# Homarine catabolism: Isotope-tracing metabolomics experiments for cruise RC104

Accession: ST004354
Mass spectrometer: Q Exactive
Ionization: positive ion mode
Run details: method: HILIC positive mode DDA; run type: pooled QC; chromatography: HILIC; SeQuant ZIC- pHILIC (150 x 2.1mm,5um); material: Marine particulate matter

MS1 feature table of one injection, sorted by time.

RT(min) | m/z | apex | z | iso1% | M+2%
11.09 | 253.141 | 4.7e4 | - | - | -
11.09 | 250.129 | 3.2e4 | - | - | -
11.09 | 175.108 | 2.8e4 | - | - | -
11.09 | 185.031 | 2.5e4 | - | - | -
11.09 | 278.140 | 2.1e4 | - | - | -
11.09 | 202.004 | 1.9e4 | - | - | -
11.09 | 160.977 | 1.4e4 | - | - | -
11.09 | 501.004 | 9.0e3 | - | - | -
11.09 | 192.087 | 7.5e3 | - | - | -
11.11 | 186.971 | 3.4e4 | - | - | -
11.11 | 95.050 | 3.1e4 | - | - | -
11.11 | 185.987 | 2.6e4 | - | - | -
11.11 | 356.118 | 1.3e4 | - | - | -
11.11 | 172.955 | 1.2e4 | - | - | -
11.11 | 551.561 | 1.0e4 | - | - | -
11.11 | 99.532 | 1.0e4 | - | - | -
11.11 | 253.181 | 9.8e3 | - | - | -
11.11 | 251.113 | 9.6e3 | - | - | -
11.11 | 115.060 | 8.7e3 | - | - | -
11.11 | 173.092 | 8.5e3 | - | - | -
11.13 | 161.092 | 6.5e4 | - | - | -
11.13 | 609.007 | 1.3e4 | - | - | -
11.13 | 290.938 | 8.0e3 | - | - | -
11.13 | 872.577 | 7.9e3 | - | - | -
11.15 | 75.100 | 5.9e4 | - | - | -
11.15 | 188.968 | 2.1e4 | - | - | -
11.15 | 133.968 | 2.0e4 | - | - | -
11.15 | 199.181 | 1.1e4 | - | - | -
11.15 | 359.508 | 1.0e4 | - | - | -
11.15 | 129.102 | 9.4e3 | - | - | -
11.15 | 77.039 | 8.4e3 | - | - | -
11.15 | 230.248 | 7.2e3 | - | - | -
11.17 | 181.109 | 6.9e4 | - | - | -
11.17 | 145.134 | 6.7e4 | - | - | -
11.17 | 300.633 | 3.1e4 | 2 | 32 | -
11.17 | 186.028 | 2.8e4 | - | - | -
11.17 | 369.494 | 1.4e4 | - | - | -
11.17 | 160.097 | 1.3e4 | - | - | -
11.17 | 160.018 | 1.2e4 | - | - | -
11.17 | 610.006 | 1.0e4 | - | - | -
11.17 | 236.074 | 9.3e3 | - | - | -
11.17 | 182.987 | 8.7e3 | - | - | -
11.17 | 144.004 | 8.5e3 | - | - | -
11.17 | 128.983 | 7.4e3 | - | - | -
11.20 | 117.955 | 3.5e4 | - | - | -
11.20 | 161.063 | 1.3e4 | - | - | -
11.22 | 217.118 | 3.5e4 | - | - | -
11.22 | 191.103 | 2.2e4 | - | - | -
11.22 | 607.010 | 1.1e4 | - | - | -
11.22 | 182.073 | 9.9e3 | - | - | -
11.22 | 413.671 | 9.3e3 | - | - | -
11.24 | 199.014 | 4.6e4 | - | - | -
11.24 | 203.139 | 1.3e4 | - | - | -
11.24 | 178.123 | 8.1e3 | - | - | -
11.24 | 89.060 | 7.5e3 | - | - | -
11.24 | 117.103 | 7.0e3 | - | - | -
11.27 | 183.034 | 6.7e4 | - | - | -
11.27 | 161.014 | 3.6e4 | - | - | -
11.27 | 180.073 | 2.6e4 | - | - | -
11.27 | 102.055 | 2.4e4 | - | - | -
11.27 | 401.827 | 9.6e3 | - | - | -
11.27 | 158.081 | 9.2e3 | - | - | -
11.27 | 315.880 | 6.9e3 | - | - | -
11.29 | 293.930 | 5.3e4 | - | - | -
11.29 | 289.929 | 5.0e4 | 1 | 26 | 63
11.29 | 291.933 | 4.7e4 | 1 | 23 | -
11.29 | 220.118 | 3.7e4 | - | - | -
11.29 | 287.932 | 3.0e4 | - | - | -
11.29 | 142.007 | 2.8e4 | - | - | -
11.29 | 73.077 | 2.5e4 | - | - | -
11.29 | 295.927 | 2.3e4 | - | - | -
11.29 | 305.907 | 1.9e4 | - | - | -
11.29 | 332.075 | 1.6e4 | - | - | -
11.29 | 254.901 | 1.5e4 | - | - | -
11.29 | 265.930 | 1.5e4 | - | - | -
11.29 | 268.881 | 1.1e4 | - | - | -
11.29 | 167.049 | 1.1e4 | - | - | -
11.29 | 99.980 | 8.9e3 | - | - | -
11.29 | 230.090 | 7.7e3 | - | - | -
11.29 | 172.153 | 7.6e3 | - | - | -
11.29 | 134.097 | 6.8e3 | - | - | -
11.31 | 198.965 | 3.7e4 | - | - | -
11.31 | 252.904 | 3.2e4 | - | - | -
11.31 | 250.907 | 3.1e4 | - | - | -
11.31 | 95.050 | 3.0e4 | - | - | -
11.31 | 181.030 | 2.9e4 | - | - | -
11.31 | 200.962 | 2.9e4 | - | - | -
11.31 | 175.071 | 2.5e4 | - | - | -
11.31 | 310.862 | 2.3e4 | - | - | -
11.31 | 214.943 | 2.3e4 | - | - | -
11.31 | 308.865 | 2.1e4 | - | - | -
11.31 | 312.859 | 1.7e4 | - | - | -
11.31 | 303.910 | 1.7e4 | - | - | -
11.31 | 198.097 | 1.6e4 | - | - | -
11.31 | 301.906 | 1.4e4 | - | - | -
11.31 | 293.924 | 1.3e4 | - | - | -
11.31 | 285.144 | 1.2e4 | - | - | -
11.31 | 399.830 | 1.2e4 | - | - | -
11.31 | 292.888 | 1.1e4 | - | - | -
11.31 | 99.045 | 1.1e4 | - | - | -
